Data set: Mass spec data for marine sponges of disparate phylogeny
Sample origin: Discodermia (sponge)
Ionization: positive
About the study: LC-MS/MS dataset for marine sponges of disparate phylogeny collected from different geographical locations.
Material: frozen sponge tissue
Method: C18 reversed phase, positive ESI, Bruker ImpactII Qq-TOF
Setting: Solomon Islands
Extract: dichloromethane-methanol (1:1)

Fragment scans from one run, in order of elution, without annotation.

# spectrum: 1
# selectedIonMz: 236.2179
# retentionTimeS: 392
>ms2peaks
{227.214, 62}; {236.219, 999}

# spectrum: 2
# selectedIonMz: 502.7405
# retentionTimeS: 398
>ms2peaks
{95.085, 41}; {120.080, 37}; {121.100, 32}; {123.043, 30};
{158.044, 30}; {184.096, 99}; {194.189, 60}; {212.200, 273};
{213.203, 32}; {217.096, 48}; {331.165, 56}; {461.754, 36};
{462.256, 29}; {462.762, 999}; {463.264, 505}; {463.766, 199};
{464.269, 44}

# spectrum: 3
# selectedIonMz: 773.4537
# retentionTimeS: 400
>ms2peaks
{112.087, 18}; {120.080, 42}; {158.045, 36}; {166.086, 14};
{226.216, 305}; {227.220, 52}; {235.107, 99}; {236.110, 16};
{332.159, 16}; {387.231, 15}; {391.208, 159}; {392.212, 33};
{393.224, 22}; {617.357, 29}; {626.391, 17}; {645.350, 33};
{756.430, 37}; {773.456, 999}

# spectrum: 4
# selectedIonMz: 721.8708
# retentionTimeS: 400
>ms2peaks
{102.090, 68}; {127.032, 86}; {162.112, 37}; {185.098, 273};
{186.105, 516}; {187.109, 54}; {190.107, 256}; {229.087, 60};
{230.095, 862}; {231.098, 80}; {232.091, 46}; {353.170, 45};
{387.231, 51}; {398.229, 538}; {399.232, 115}; {506.323, 100};
{547.831, 36}; {721.875, 999}

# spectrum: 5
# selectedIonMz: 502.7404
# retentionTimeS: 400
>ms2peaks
{95.085, 48}; {120.080, 65}; {184.097, 102}; {194.190, 84};
{212.200, 293}; {387.231, 86}; {387.733, 52}; {462.763, 999};
{463.265, 525}; {463.766, 235}; {464.270, 42}

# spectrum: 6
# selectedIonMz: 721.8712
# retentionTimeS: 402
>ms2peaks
{102.090, 71}; {127.032, 102}; {162.112, 45}; {185.097, 392};
{186.105, 673}; {187.109, 64}; {189.112, 54}; {190.107, 270};
{229.088, 48}; {230.095, 999}; {231.097, 103}; {232.093, 46};
{387.230, 81}; {387.733, 47}; {398.228, 535}; {399.232, 111};
{506.322, 114}; {721.874, 869}

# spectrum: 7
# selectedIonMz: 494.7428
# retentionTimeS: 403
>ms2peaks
{95.085, 40}; {107.049, 40}; {109.101, 27}; {120.080, 29};
{121.100, 25}; {168.102, 61}; {194.190, 53}; {212.200, 256};
{213.203, 33}; {315.171, 39}; {387.230, 80}; {387.733, 39};
{454.765, 999}; {455.267, 556}; {455.769, 174}; {456.271, 37}

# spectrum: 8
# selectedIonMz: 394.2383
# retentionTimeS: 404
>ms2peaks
{86.035, 52}; {95.085, 50}; {102.055, 59}; {109.101, 99};
{120.081, 46}; {135.116, 43}; {199.070, 58}; {208.205, 58};
{226.216, 140}; {235.109, 63}; {385.234, 81}; {392.712, 81};
{394.239, 999}

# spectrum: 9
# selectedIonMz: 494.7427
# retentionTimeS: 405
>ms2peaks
{95.085, 33}; {107.049, 40}; {120.080, 29}; {121.101, 23};
{168.101, 62}; {194.190, 54}; {212.200, 195}; {213.203, 28};
{217.096, 27}; {315.170, 41}; {454.765, 999}; {455.267, 543};
{455.769, 188}; {456.270, 45}

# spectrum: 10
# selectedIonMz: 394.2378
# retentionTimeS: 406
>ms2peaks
{86.035, 180}; {95.086, 62}; {102.054, 79}; {109.101, 93};
{120.080, 64}; {144.064, 69}; {208.205, 69}; {226.216, 185};
{235.107, 58}; {353.212, 68}; {385.233, 65}; {391.978, 61};
{394.240, 999}

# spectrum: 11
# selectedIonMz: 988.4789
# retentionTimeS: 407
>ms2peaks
{540.293, 106}; {541.296, 36}; {891.501, 30}; {908.525, 999};
{909.528, 546}; {910.532, 174}; {911.536, 34}; {988.482, 891}

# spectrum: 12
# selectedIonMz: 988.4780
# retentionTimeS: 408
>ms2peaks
{540.292, 106}; {541.296, 33}; {891.499, 28}; {908.524, 999};
{909.527, 543}; {910.531, 167}; {911.533, 30}; {988.480, 907}

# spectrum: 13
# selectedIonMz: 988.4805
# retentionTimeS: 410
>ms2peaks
{212.200, 27}; {540.293, 132}; {541.295, 34}; {891.498, 29};
{908.524, 999}; {909.527, 512}; {910.531, 152}; {911.536, 37};
{988.480, 957}

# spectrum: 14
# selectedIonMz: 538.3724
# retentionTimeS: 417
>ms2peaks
{281.172, 105}; {518.347, 54}; {520.362, 51}; {535.346, 34};
{536.358, 135}; {538.374, 999}

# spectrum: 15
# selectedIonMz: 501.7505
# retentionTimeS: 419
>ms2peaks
{95.085, 31}; {107.049, 30}; {109.101, 70}; {120.080, 24};
{121.100, 25}; {135.116, 22}; {168.101, 72}; {208.205, 80};
{226.216, 125}; {227.220, 21}; {315.170, 37}; {461.773, 999};
{462.275, 530}; {462.777, 158}; {463.278, 43}

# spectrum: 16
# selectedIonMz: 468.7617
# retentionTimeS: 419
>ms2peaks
{83.085, 36}; {109.100, 93}; {120.080, 80}; {121.101, 33};
{136.075, 45}; {158.044, 41}; {189.103, 38}; {208.205, 39};
{217.096, 44}; {226.215, 104}; {329.150, 33}; {460.766, 34};
{468.763, 999}

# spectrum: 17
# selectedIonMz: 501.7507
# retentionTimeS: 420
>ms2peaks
{95.085, 26}; {107.049, 33}; {109.101, 58}; {120.080, 21};
{135.117, 27}; {168.101, 59}; {208.205, 67}; {217.096, 22};
{226.216, 102}; {315.170, 33}; {461.772, 999}; {462.274, 551};
{462.776, 173}; {463.277, 40}

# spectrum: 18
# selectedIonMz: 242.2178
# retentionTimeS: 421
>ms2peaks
{96.080, 60}; {226.180, 74}; {232.206, 122}; {233.213, 599};
{234.220, 442}; {242.218, 999}

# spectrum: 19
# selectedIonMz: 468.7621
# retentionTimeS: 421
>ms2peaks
{109.100, 80}; {120.081, 90}; {136.074, 47}; {189.101, 63};
{208.206, 61}; {217.096, 69}; {226.216, 86}; {468.762, 999}

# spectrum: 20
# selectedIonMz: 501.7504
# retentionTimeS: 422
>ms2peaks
{83.085, 22}; {95.085, 22}; {107.048, 32}; {109.101, 53};
{120.080, 25}; {135.116, 23}; {168.101, 52}; {208.205, 63};
{217.096, 27}; {226.215, 77}; {315.169, 34}; {461.772, 999};
{462.273, 552}; {462.775, 167}; {463.277, 38}

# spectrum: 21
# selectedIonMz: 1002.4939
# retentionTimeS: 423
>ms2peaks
{540.291, 97}; {541.295, 26}; {905.515, 21}; {922.538, 999};
{923.540, 521}; {924.544, 157}; {925.549, 31}; {1002.494, 883}

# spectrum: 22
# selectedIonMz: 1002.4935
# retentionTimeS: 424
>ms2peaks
{540.293, 103}; {541.295, 32}; {922.539, 999}; {923.542, 541};
{924.545, 160}; {925.548, 35}; {1002.495, 939}

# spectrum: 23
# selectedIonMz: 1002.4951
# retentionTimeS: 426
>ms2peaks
{540.295, 95}; {541.294, 39}; {922.541, 999}; {923.544, 520};
{924.547, 155}; {925.553, 45}; {1002.497, 935}

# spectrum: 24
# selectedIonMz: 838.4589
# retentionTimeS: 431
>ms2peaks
{163.122, 24}; {191.117, 999}; {192.121, 123}; {209.128, 59};
{213.138, 33}; {231.147, 24}; {249.159, 285}; {250.162, 46};
{299.212, 139}; {300.216, 21}; {784.434, 22}; {820.452, 20};
{838.462, 217}

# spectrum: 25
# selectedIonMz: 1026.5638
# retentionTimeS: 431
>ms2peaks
{191.117, 999}; {192.120, 114}; {209.128, 107}; {213.138, 21};
{299.211, 147}; {300.214, 28}; {704.464, 25}; {784.431, 81};
{785.433, 40}; {802.441, 95}; {803.445, 43}; {1026.567, 277}

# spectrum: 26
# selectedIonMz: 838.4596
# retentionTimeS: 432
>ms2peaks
{191.117, 999}; {192.120, 106}; {209.128, 63}; {213.137, 38};
{231.146, 28}; {249.159, 280}; {250.162, 38}; {267.170, 25};
{299.211, 150}; {300.215, 27}; {820.450, 27}; {838.461, 283}

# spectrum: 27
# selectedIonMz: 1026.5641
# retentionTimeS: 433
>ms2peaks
{191.117, 999}; {192.120, 113}; {209.127, 99}; {213.137, 22};
{299.211, 139}; {300.214, 28}; {704.464, 22}; {784.430, 78};
{785.432, 37}; {802.440, 88}; {803.443, 40}; {1026.565, 291}

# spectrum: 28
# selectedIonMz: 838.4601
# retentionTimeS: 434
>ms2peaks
{191.117, 999}; {192.120, 120}; {209.128, 65}; {249.159, 246};
{250.162, 55}; {299.211, 134}; {838.460, 279}

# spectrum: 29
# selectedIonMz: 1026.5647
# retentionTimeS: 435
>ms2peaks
{191.117, 999}; {192.120, 120}; {209.127, 106}; {299.210, 133};
{300.214, 27}; {784.429, 63}; {785.432, 28}; {802.440, 64};
{803.443, 27}; {1026.564, 224}

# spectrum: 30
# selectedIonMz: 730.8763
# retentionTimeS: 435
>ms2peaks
{184.053, 110}; {185.097, 60}; {186.104, 117}; {189.111, 65};
{190.107, 279}; {230.096, 68}; {243.126, 875}; {244.129, 101};
{245.124, 55}; {398.227, 610}; {399.232, 129}; {506.323, 111};
{730.877, 999}

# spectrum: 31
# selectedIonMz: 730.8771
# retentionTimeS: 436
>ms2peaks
{102.091, 47}; {184.054, 183}; {185.098, 88}; {186.105, 198};
{189.112, 63}; {190.107, 316}; {226.100, 42}; {230.095, 87};
{243.127, 999}; {244.129, 120}; {245.124, 47}; {353.170, 49};
{398.228, 682}; {399.232, 135}; {506.323, 134}; {507.326, 51};
{596.824, 43}; {730.879, 786}

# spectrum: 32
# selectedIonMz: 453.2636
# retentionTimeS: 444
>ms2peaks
{111.041, 33}; {123.041, 33}; {288.205, 64}; {302.221, 29};
{390.273, 999}; {391.277, 220}; {392.279, 34}; {453.265, 277}

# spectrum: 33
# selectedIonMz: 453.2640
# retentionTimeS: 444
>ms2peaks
{111.041, 47}; {123.041, 31}; {288.204, 50}; {302.220, 31};
{390.273, 999}; {391.277, 237}; {392.280, 37}; {453.263, 294}

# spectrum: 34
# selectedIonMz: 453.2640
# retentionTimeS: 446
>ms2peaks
{111.041, 45}; {123.041, 36}; {245.151, 20}; {288.206, 63};
{302.221, 26}; {390.274, 999}; {391.278, 218}; {392.280, 37};
{453.265, 264}

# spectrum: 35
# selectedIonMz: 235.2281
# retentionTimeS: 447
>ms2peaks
{233.213, 98}; {233.715, 44}; {235.229, 999}

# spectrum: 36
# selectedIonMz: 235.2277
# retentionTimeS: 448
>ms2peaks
{81.069, 38}; {233.212, 107}; {235.229, 999}

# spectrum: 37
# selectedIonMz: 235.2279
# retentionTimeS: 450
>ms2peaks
{95.085, 29}; {213.196, 29}; {214.204, 29}; {233.212, 76};
{235.228, 999}

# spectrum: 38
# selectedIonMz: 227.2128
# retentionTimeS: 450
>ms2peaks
{81.069, 358}; {95.085, 494}; {109.100, 348}; {119.084, 143};
{175.147, 274}; {193.157, 279}; {211.169, 165}; {227.212, 999}

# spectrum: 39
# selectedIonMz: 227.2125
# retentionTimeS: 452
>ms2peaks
{81.069, 142}; {95.085, 342}; {109.100, 189}; {175.147, 251};
{193.158, 195}; {208.205, 181}; {227.212, 999}

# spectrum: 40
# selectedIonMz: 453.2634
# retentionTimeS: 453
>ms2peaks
{111.041, 61}; {390.273, 999}; {391.277, 208}; {453.263, 283}

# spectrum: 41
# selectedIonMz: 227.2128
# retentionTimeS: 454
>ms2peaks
{95.085, 297}; {100.112, 298}; {193.157, 235}; {208.205, 255};
{227.213, 999}

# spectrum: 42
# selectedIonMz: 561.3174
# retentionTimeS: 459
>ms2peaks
{83.086, 44}; {97.101, 47}; {121.100, 47}; {211.148, 45};
{229.158, 92}; {379.299, 77}; {391.299, 119}; {397.310, 52};
{409.309, 330}; {410.314, 96}; {427.320, 171}; {428.322, 54};
{445.331, 470}; {446.333, 137}; {543.307, 999}; {544.310, 287};
{545.316, 54}; {559.373, 145}

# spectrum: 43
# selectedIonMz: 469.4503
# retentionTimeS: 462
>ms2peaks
{389.265, 55}; {467.435, 333}; {469.450, 999}

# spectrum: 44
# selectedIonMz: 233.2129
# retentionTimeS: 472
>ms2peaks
{67.055, 85}; {79.055, 97}; {81.070, 278}; {93.069, 120};
{95.085, 186}; {96.081, 137}; {109.100, 82}; {110.096, 103};
{124.112, 76}; {136.112, 83}; {206.189, 121}; {207.197, 185};
{213.196, 193}; {214.205, 276}; {233.213, 999}

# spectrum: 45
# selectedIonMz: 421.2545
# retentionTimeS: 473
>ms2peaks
{228.221, 999}; {229.223, 61}; {252.268, 63}; {319.187, 112};
{333.203, 79}; {421.255, 312}

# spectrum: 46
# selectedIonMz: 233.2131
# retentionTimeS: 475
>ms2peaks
{79.055, 70}; {81.069, 191}; {93.070, 88}; {95.085, 162};
{96.080, 111}; {206.189, 81}; {207.196, 119}; {213.197, 121};
{214.205, 172}; {233.213, 999}

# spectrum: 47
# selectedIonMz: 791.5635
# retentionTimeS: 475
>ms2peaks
{111.041, 30}; {123.041, 20}; {305.208, 162}; {306.212, 32};
{319.223, 71}; {405.261, 317}; {406.265, 76}; {407.276, 999};
{408.279, 237}; {409.285, 25}

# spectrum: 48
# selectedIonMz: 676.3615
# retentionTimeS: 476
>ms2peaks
{127.032, 126}; {185.098, 91}; {248.061, 43}; {307.134, 212};
{308.138, 28}; {320.142, 54}; {404.238, 29}; {418.252, 58};
{445.251, 279}; {446.255, 75}; {461.306, 48}; {504.325, 569};
{505.329, 177}; {506.328, 45}; {632.374, 262}; {633.376, 107};
{634.376, 29}; {676.363, 999}

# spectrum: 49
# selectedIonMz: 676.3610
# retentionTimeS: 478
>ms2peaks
{127.032, 119}; {185.097, 90}; {248.060, 43}; {307.134, 198};
{308.137, 29}; {320.142, 45}; {362.189, 29}; {418.252, 71};
{445.251, 280}; {446.255, 75}; {461.306, 50}; {504.325, 570};
{505.328, 179}; {506.328, 43}; {632.373, 271}; {633.376, 105};
{634.377, 28}; {676.362, 999}

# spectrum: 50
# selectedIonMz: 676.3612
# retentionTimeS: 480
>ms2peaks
{127.032, 139}; {185.098, 85}; {248.061, 48}; {307.135, 216};
{320.143, 41}; {418.252, 61}; {443.236, 81}; {445.252, 306};
{446.256, 77}; {461.307, 46}; {502.311, 55}; {504.326, 590};
{505.329, 185}; {506.328, 48}; {632.374, 258}; {633.376, 105};
{674.349, 147}; {676.363, 999}

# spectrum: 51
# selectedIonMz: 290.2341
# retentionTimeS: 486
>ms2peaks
{272.236, 95}; {290.234, 999}

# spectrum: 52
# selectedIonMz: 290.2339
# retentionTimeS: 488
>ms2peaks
{95.084, 44}; {106.064, 44}; {272.236, 103}; {290.234, 999}

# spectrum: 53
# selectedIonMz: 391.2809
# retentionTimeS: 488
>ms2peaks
{389.265, 158}; {391.281, 999}

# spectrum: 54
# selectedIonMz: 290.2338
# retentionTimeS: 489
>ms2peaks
{166.146, 36}; {272.236, 92}; {288.289, 141}; {290.235, 999}

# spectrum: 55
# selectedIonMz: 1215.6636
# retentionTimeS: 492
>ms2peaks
{190.107, 56}; {398.228, 999}; {399.231, 218}; {400.234, 27};
{506.322, 153}; {507.325, 39}; {586.290, 24}; {991.541, 42};
{992.530, 53}; {993.536, 26}; {1009.551, 355}; {1010.554, 212};
{1011.557, 61}; {1215.666, 605}

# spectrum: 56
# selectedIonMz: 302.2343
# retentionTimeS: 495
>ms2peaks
{93.056, 28}; {115.074, 30}; {129.090, 38}; {178.145, 35};
{296.237, 32}; {302.235, 999}

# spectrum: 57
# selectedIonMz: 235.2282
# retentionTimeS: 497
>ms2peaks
{143.069, 46}; {185.117, 54}; {233.213, 57}; {235.229, 999}

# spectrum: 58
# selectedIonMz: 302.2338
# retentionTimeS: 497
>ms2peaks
{93.058, 37}; {93.070, 44}; {115.075, 33}; {129.090, 54};
{296.240, 37}; {302.235, 999}

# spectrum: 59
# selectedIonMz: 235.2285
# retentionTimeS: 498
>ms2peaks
{143.069, 52}; {233.213, 61}; {235.229, 999}

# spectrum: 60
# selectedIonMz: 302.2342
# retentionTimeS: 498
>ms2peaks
{91.054, 46}; {302.234, 999}

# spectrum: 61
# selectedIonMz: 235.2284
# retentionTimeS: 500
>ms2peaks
{233.212, 49}; {235.228, 999}

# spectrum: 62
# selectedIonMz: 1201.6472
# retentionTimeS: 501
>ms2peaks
{209.127, 99}; {317.221, 44}; {384.212, 999}; {385.215, 205};
{386.217, 28}; {492.305, 139}; {493.309, 37}; {802.440, 36};
{820.449, 135}; {821.453, 63}; {897.556, 21}; {977.525, 38};
{978.525, 21}; {995.535, 160}; {996.538, 86}; {997.542, 24};
{1201.648, 396}

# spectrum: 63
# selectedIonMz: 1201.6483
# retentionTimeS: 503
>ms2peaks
{209.127, 102}; {317.222, 39}; {384.212, 999}; {385.215, 193};
{386.218, 29}; {492.306, 135}; {493.310, 35}; {802.441, 31};
{820.451, 122}; {821.454, 58}; {977.524, 36}; {978.527, 22};
{995.535, 153}; {996.539, 85}; {997.542, 25}; {1201.650, 356}

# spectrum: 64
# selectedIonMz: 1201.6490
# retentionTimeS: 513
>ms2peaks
{209.128, 162}; {317.222, 59}; {384.212, 999}; {385.216, 201};
{386.218, 32}; {398.228, 211}; {399.232, 34}; {492.307, 123};
{493.310, 33}; {506.321, 41}; {820.452, 90}; {821.454, 44};
{977.526, 28}; {978.522, 24}; {995.536, 117}; {996.540, 66};
{1009.554, 38}; {1201.651, 402}

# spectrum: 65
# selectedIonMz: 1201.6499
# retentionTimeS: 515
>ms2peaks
{190.107, 34}; {209.127, 169}; {317.222, 57}; {384.212, 999};
{385.216, 203}; {386.218, 35}; {398.229, 391}; {399.230, 89};
{492.307, 111}; {493.310, 34}; {506.322, 60}; {820.450, 76};
{821.457, 47}; {977.526, 28}; {995.536, 114}; {996.539, 63};
{1009.552, 67}; {1201.651, 405}

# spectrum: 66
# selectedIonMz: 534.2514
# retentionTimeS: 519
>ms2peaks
{448.216, 292}; {449.220, 82}; {450.213, 96}; {534.253, 999}

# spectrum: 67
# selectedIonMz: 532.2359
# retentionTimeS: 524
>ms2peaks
{448.217, 70}; {450.211, 42}; {532.237, 999}

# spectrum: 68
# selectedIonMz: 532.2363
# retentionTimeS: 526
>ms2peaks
{448.215, 68}; {532.237, 999}

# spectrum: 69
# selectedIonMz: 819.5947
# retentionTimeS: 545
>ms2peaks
{111.041, 30}; {319.224, 221}; {320.227, 39}; {333.240, 99};
{421.292, 999}; {422.295, 260}; {423.298, 34}

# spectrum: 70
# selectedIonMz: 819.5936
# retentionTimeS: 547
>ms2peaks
{111.041, 30}; {319.224, 201}; {320.228, 45}; {333.240, 91};
{421.292, 999}; {422.296, 245}; {423.299, 35}

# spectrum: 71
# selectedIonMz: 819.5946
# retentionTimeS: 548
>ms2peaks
{111.041, 28}; {319.224, 247}; {320.227, 49}; {333.240, 115};
{334.243, 23}; {421.292, 999}; {422.295, 241}; {423.299, 38}

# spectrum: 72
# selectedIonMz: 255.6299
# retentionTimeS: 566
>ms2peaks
{95.085, 260}; {113.963, 383}; {115.964, 258}; {118.086, 999};
{135.080, 625}; {185.167, 837}; {189.113, 603}; {211.144, 339};
{244.213, 270}; {247.229, 329}

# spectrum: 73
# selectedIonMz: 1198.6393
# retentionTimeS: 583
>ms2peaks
{190.106, 66}; {398.227, 999}; {399.231, 185}; {400.233, 27};
{456.269, 23}; {506.322, 166}; {507.324, 56}; {586.288, 22};
{974.512, 44}; {975.516, 29}; {992.523, 306}; {993.526, 167};
{994.530, 55}; {1198.639, 433}

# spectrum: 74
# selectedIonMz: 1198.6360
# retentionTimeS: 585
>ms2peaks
{190.107, 86}; {398.229, 999}; {399.232, 226}; {400.234, 36};
{506.323, 164}; {507.326, 46}; {586.291, 37}; {974.515, 46};
{975.521, 27}; {992.526, 317}; {993.530, 165}; {994.532, 50};
{1198.641, 485}
